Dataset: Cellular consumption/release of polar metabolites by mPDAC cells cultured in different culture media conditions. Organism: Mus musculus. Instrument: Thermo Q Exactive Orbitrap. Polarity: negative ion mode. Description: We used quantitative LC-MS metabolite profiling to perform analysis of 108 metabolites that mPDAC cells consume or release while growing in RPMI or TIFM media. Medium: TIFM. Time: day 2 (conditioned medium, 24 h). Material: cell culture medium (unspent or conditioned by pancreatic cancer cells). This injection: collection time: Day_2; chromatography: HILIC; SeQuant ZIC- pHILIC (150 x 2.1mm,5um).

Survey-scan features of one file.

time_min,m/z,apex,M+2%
12.79,118.993,7.1e4,-
12.79,90.972,7.0e4,-
12.79,98.026,6.5e4,-
12.79,224.248,4.6e4,-
12.79,411.495,4.4e4,-
12.79,436.950,4.4e4,-
12.79,90.031,4.4e4,-
12.79,608.037,4.0e4,-
12.79,903.488,3.9e4,-
12.79,74.209,3.9e4,-
12.79,74.202,3.6e4,-
12.79,99.419,3.5e4,-
12.79,74.200,3.3e4,-
12.79,88.772,3.3e4,-
12.79,113.813,3.0e4,-
12.81,383.050,2.1e5,-
12.81,231.001,1.6e5,-
12.81,159.476,1.4e5,-
12.81,116.026,1.3e5,-
12.81,405.032,7.4e4,-
12.81,350.365,6.5e4,-
12.81,294.400,5.7e4,-
12.81,92.471,5.1e4,-
12.81,155.000,4.7e4,-
12.81,197.527,4.5e4,-
12.81,115.952,4.3e4,-
12.81,74.189,4.3e4,-
12.81,165.602,4.1e4,-
12.81,107.594,3.8e4,-
12.81,463.518,3.7e4,-
12.81,90.447,3.7e4,-
12.81,74.205,3.6e4,-
12.81,312.353,3.6e4,-
12.81,115.960,3.5e4,-
12.81,81.197,3.5e4,-
12.81,87.592,3.5e4,-
12.81,74.206,3.5e4,-
12.81,70.628,3.3e4,-
12.81,138.013,3.1e4,-
12.81,115.922,3.1e4,-
12.81,137.957,3.1e4,-
12.81,71.795,2.9e4,-
12.83,147.031,1.6e5,-
12.83,637.892,1.2e5,-
12.83,159.419,6.8e4,-
12.83,753.663,6.2e4,-
12.83,668.481,6.0e4,-
12.83,237.872,5.2e4,-
12.83,469.738,4.9e4,-
12.83,523.370,4.9e4,-
12.83,149.316,4.8e4,-
12.83,168.752,4.4e4,-
12.83,119.312,4.3e4,-
12.83,162.539,4.0e4,-
12.83,79.105,3.7e4,-
12.83,152.924,3.4e4,-
12.83,90.019,3.4e4,-
12.83,105.986,3.1e4,-
12.83,140.835,2.9e4,-
12.83,78.090,2.9e4,-
12.85,196.038,2.4e5,-
12.85,213.003,2.3e5,-
12.85,217.018,1.9e5,-
12.85,135.032,5.9e4,-
12.85,245.160,5.8e4,-
12.85,250.851,5.6e4,-
12.85,216.295,5.3e4,-
12.85,221.008,5.1e4,-
12.85,340.553,5.0e4,-
12.85,128.692,4.9e4,-
12.85,82.637,4.5e4,-
12.85,138.004,4.3e4,-
12.85,463.240,4.1e4,-
12.85,85.187,4.0e4,-
12.85,72.391,3.9e4,-
12.85,125.904,3.6e4,-
12.85,115.603,3.6e4,-
12.85,117.436,3.6e4,-
12.85,88.777,3.5e4,-
12.85,83.742,2.9e4,-
12.87,136.045,1.2e5,-
12.87,865.171,8.3e4,-
12.87,384.525,4.5e4,-
12.87,310.981,4.5e4,-
12.87,541.273,3.9e4,-
12.87,85.251,3.7e4,-
12.87,108.137,3.7e4,-
12.87,320.557,3.4e4,-
12.87,115.956,3.2e4,-
12.89,190.982,1.4e5,-
12.89,85.191,3.4e4,-
12.91,116.026,1.2e5,-
12.91,191.062,6.9e4,-
12.91,77.015,5.9e4,-
12.91,85.184,3.7e4,-
12.93,191.051,1.0e5,-
12.93,115.603,2.7e4,-
12.93,141.648,2.3e4,-
12.95,423.933,1.0e5,-
12.95,234.986,4.9e4,-
12.95,294.402,4.3e4,-
12.95,137.029,4.2e4,-
12.95,98.783,2.6e4,-
12.95,79.106,2.2e4,-
12.97,145.063,3.2e4,-
12.97,115.946,2.5e4,-
12.99,221.032,3.2e4,-
12.99,175.026,2.7e4,-
12.99,74.025,2.5e4,-
12.99,275.938,2.2e4,-
12.99,87.046,2.1e4,-
13.01,423.920,5.9e4,-
13.01,107.046,2.6e4,-
13.03,94.994,7.7e4,-
13.03,210.974,3.0e4,-
13.03,171.076,2.6e4,-
13.03,143.109,2.2e4,-
13.05,136.100,2.2e5,-
13.05,94.978,7.4e4,-
13.05,156.079,3.5e4,-
13.05,272.073,3.0e4,-
13.05,154.064,2.9e4,-
13.05,103.005,2.1e4,-
13.07,305.050,1.9e5,-
13.07,215.067,3.2e4,-
13.07,292.202,2.1e4,-
13.09,76.971,2.3e5,-
13.09,251.043,2.9e4,-
13.09,118.952,2.7e4,-
13.09,138.020,2.6e4,-
13.09,116.960,2.5e4,-
13.09,227.073,2.4e4,-
13.09,145.052,2.3e4,-
13.11,310.067,3.5e4,-
13.11,159.532,2.4e4,-
13.11,107.935,2.2e4,-
13.15,94.993,6.2e4,-
13.15,115.005,4.0e4,-
13.15,285.157,3.0e4,-
13.15,151.027,2.8e4,-
13.15,334.986,2.7e4,-
13.17,96.961,4.3e4,-
13.17,131.036,3.2e4,-
13.19,865.184,2.3e4,-
13.19,104.036,2.2e4,-
13.19,523.370,2.0e4,-
13.21,136.045,9.1e4,-
13.21,288.952,3.1e4,-
13.21,383.028,2.3e4,-
13.21,154.089,2.0e4,-
13.21,159.535,2.0e4,-
13.23,190.999,3.1e4,-
13.23,116.073,2.1e4,-
13.27,436.138,6.7e4,-
13.29,158.945,4.8e4,-
13.29,450.952,3.6e4,-
13.29,172.967,3.0e4,-
13.29,262.955,2.8e4,-
13.29,255.884,2.0e4,-
13.31,154.967,8.4e4,-
13.31,115.922,2.5e4,-
13.31,159.536,2.0e4,-
13.33,115.005,4.9e4,-
13.33,159.479,3.8e4,-
13.33,480.155,2.7e4,-
13.35,131.084,2.2e5,-
13.35,174.949,7.4e4,-
13.35,159.476,4.2e4,-
13.35,91.031,2.7e4,-
13.35,78.960,2.6e4,-
13.35,171.068,2.4e4,-
13.35,297.920,2.2e4,-
13.37,637.897,3.3e4,-
13.37,224.918,3.1e4,-
13.39,423.931,4.2e4,-
13.39,134.019,2.9e4,-
13.41,295.999,3.9e4,-
13.41,172.967,3.0e4,-
13.41,335.905,2.6e4,-
13.45,94.994,9.9e4,-
13.45,115.005,4.9e4,-
13.45,104.004,2.9e4,-
13.47,94.978,8.0e4,-
13.47,297.975,3.6e4,-
13.47,468.110,2.2e4,-
13.47,334.984,2.0e4,-
13.49,172.967,3.4e4,-
13.53,85.030,7.2e4,-
13.53,191.043,3.9e4,-
13.53,132.869,2.7e4,-
13.53,553.756,2.4e4,-
13.55,252.926,7.0e4,-
13.55,320.898,3.7e4,-
13.55,89.044,3.3e4,-
13.57,105.039,2.0e4,-
13.59,94.973,4.9e4,-
13.59,104.005,4.2e4,-
13.59,414.879,3.5e4,-
13.59,330.904,2.9e4,-
13.59,210.903,2.4e4,-
13.59,172.938,2.1e4,-
13.61,423.938,3.4e4,-
13.61,564.242,2.8e4,-
13.61,115.922,2.8e4,-
13.64,80.917,5.1e4,-
13.64,311.171,2.1e4,-
13.64,102.187,2.0e4,-
13.66,348.915,2.6e4,-
13.68,94.994,1.0e5,-
13.68,200.988,3.2e4,-
13.68,474.846,2.0e4,-
13.70,241.059,7.3e4,-
13.70,398.876,2.4e4,-
13.70,88.512,2.1e4,-
13.72,76.971,2.2e5,-
13.72,191.030,6.2e4,-
13.72,137.942,3.3e4,-
13.72,485.137,2.0e4,-
13.74,386.037,1.0e5,-
13.74,358.884,2.8e4,-
13.76,172.951,4.7e4,-
13.78,637.918,2.9e4,-
13.78,477.086,2.4e4,-
13.78,662.402,2.0e4,-
13.80,135.946,8.6e4,-
13.80,484.884,7.8e4,26
13.80,312.852,4.3e4,-
13.80,562.862,3.0e4,-
13.80,277.966,2.9e4,-
13.80,211.933,2.7e4,-
13.80,102.188,2.2e4,-
13.82,316.850,4.7e4,-
13.82,315.851,4.5e4,-
13.82,172.967,3.8e4,-
13.82,287.914,2.2e4,-
13.84,277.934,2.5e4,-
13.84,178.055,2.3e4,-
13.84,88.512,2.3e4,-
13.86,237.873,8.9e4,-
13.86,172.937,2.2e4,-
13.88,318.851,7.4e4,-
13.88,131.995,3.2e4,-
13.88,423.974,2.9e4,-
13.88,314.850,2.6e4,-
13.88,523.373,2.2e4,-
13.88,74.025,2.1e4,-
13.90,94.994,1.0e5,-
13.90,209.069,3.2e4,-
13.90,364.892,2.1e4,-
13.92,332.862,4.9e4,-
13.92,242.875,4.7e4,-
13.92,172.967,4.5e4,-
13.94,238.872,8.4e4,-
13.94,234.874,6.4e4,-
13.94,236.872,5.6e4,-
13.94,136.937,3.4e4,-
13.94,637.906,3.0e4,-
13.94,317.851,2.6e4,-
13.94,412.095,2.3e4,-
13.94,88.512,2.1e4,-
13.94,102.188,2.0e4,-
13.96,76.971,2.6e5,-
13.96,124.008,1.4e5,-
13.96,136.045,9.9e4,-
13.96,172.951,6.5e4,-
13.96,127.012,3.8e4,-
13.96,85.030,3.8e4,-
13.96,320.853,2.7e4,-
13.96,241.967,2.5e4,-
13.96,315.930,2.0e4,-
13.98,240.873,1.2e5,-
13.98,172.972,6.6e4,-
13.98,239.873,4.9e4,-
13.98,87.046,2.0e4,-
14.00,159.481,3.7e4,-
14.00,159.068,2.4e4,-
14.04,397.044,4.1e4,-
14.04,229.082,2.7e4,-
14.04,408.669,2.4e4,-
14.06,185.092,3.7e4,-
14.06,334.958,2.1e4,-
14.08,94.994,1.1e5,-
14.10,151.120,1.4e5,-
14.10,155.948,6.9e4,-
14.10,325.086,4.4e4,-
14.10,313.188,2.3e4,-
14.12,313.934,1.5e5,-
14.14,94.984,7.4e4,-
14.14,159.484,3.5e4,-
14.14,136.938,3.3e4,-
14.14,241.088,2.4e4,-
14.16,172.971,6.5e4,-
14.18,107.935,2.5e4,-
14.18,334.991,2.2e4,-
14.26,172.967,4.9e4,-
14.26,115.005,4.0e4,-
14.26,865.189,2.2e4,-
14.28,753.677,2.1e4,-
14.30,252.926,2.5e4,-
14.30,337.901,2.2e4,-
14.30,139.977,2.0e4,-
14.32,423.939,4.3e4,-
14.32,334.963,2.1e4,-
14.34,372.974,2.8e4,-
14.34,209.011,2.7e4,-
14.34,362.061,2.1e4,-
14.36,136.044,5.0e4,-
14.36,562.862,3.2e4,-
14.36,414.879,2.4e4,-
14.36,408.903,2.3e4,-
14.38,484.884,6.3e4,-
14.40,135.946,5.2e4,-
14.40,489.071,2.2e4,-
14.42,137.992,3.4e4,-
14.44,124.008,7.6e4,-
14.44,136.044,6.0e4,-
14.44,115.004,4.5e4,-
14.44,94.972,3.8e4,-
14.44,136.938,3.2e4,-
14.46,172.972,6.8e4,-
14.46,159.479,3.6e4,-
14.46,83.037,2.1e4,-
14.48,172.967,5.2e4,-
14.48,194.917,2.1e4,-
14.52,94.979,8.1e4,-
14.52,237.952,4.1e4,-
14.54,423.940,2.1e4,-
14.56,94.994,1.2e5,-
14.56,236.955,5.4e4,-
14.58,423.975,3.3e4,-
14.58,391.911,2.2e4,-
14.60,241.101,5.5e4,-
14.60,307.073,4.3e4,-
14.60,159.483,3.8e4,-
14.60,175.956,3.2e4,-
14.60,215.965,2.3e4,-
14.62,136.100,1.4e5,-
14.62,180.123,3.9e4,-
14.62,293.893,3.0e4,-
14.62,234.930,2.3e4,-
14.64,94.994,1.4e5,-
14.64,381.242,3.9e4,-
14.64,423.947,2.5e4,-
14.66,178.123,1.1e5,-
14.66,123.990,2.2e4,-
14.66,154.089,2.1e4,-
14.68,201.108,1.6e5,-
14.68,423.931,3.8e4,-
14.68,359.259,3.5e4,-
14.68,753.661,2.5e4,-
14.70,263.109,4.5e4,-
14.70,285.091,3.6e4,-
14.70,172.939,2.2e4,-
14.72,124.008,7.1e4,-
14.72,104.004,3.2e4,-
14.72,353.093,2.4e4,-
14.72,194.898,2.2e4,-
14.74,172.953,7.4e4,-
14.76,115.921,2.4e4,-
14.80,637.935,2.8e4,-
14.80,314.933,2.2e4,-
14.84,159.484,3.4e4,-
14.84,523.378,2.0e4,-
14.86,159.487,3.8e4,-
14.86,637.943,2.5e4,-
14.90,103.702,2.0e4,-
14.92,372.869,2.1e4,-
15.00,104.004,3.4e4,-
15.00,115.922,2.5e4,-
15.02,143.917,4.1e4,-
15.04,194.898,4.5e4,-
15.04,115.004,3.6e4,-
15.04,523.373,2.1e4,-
15.08,133.925,2.3e4,-
15.08,196.897,2.1e4,-
15.14,348.869,2.4e4,-
15.14,492.561,2.2e4,-
15.18,94.994,1.4e5,-
15.18,369.874,2.3e4,-
15.20,428.841,6.5e4,-
15.22,350.864,2.5e5,-
15.22,115.004,4.0e4,-
15.22,172.967,3.7e4,-
15.24,423.972,3.0e4,-
15.24,292.202,2.1e4,-
15.26,94.994,1.5e5,-
15.26,446.852,3.8e4,-
15.26,197.905,3.4e4,-
15.28,196.905,2.6e5,-
15.28,117.930,2.4e5,-
15.28,114.935,9.9e4,-
15.28,351.863,7.3e4,-
15.28,118.928,6.1e4,-
15.28,94.972,4.0e4,-
15.28,176.897,3.7e4,-
15.28,429.841,2.3e4,-
15.30,196.912,8.7e4,-
15.30,291.896,3.2e4,-
15.30,275.882,2.7e4,-
15.30,193.913,2.3e4,-
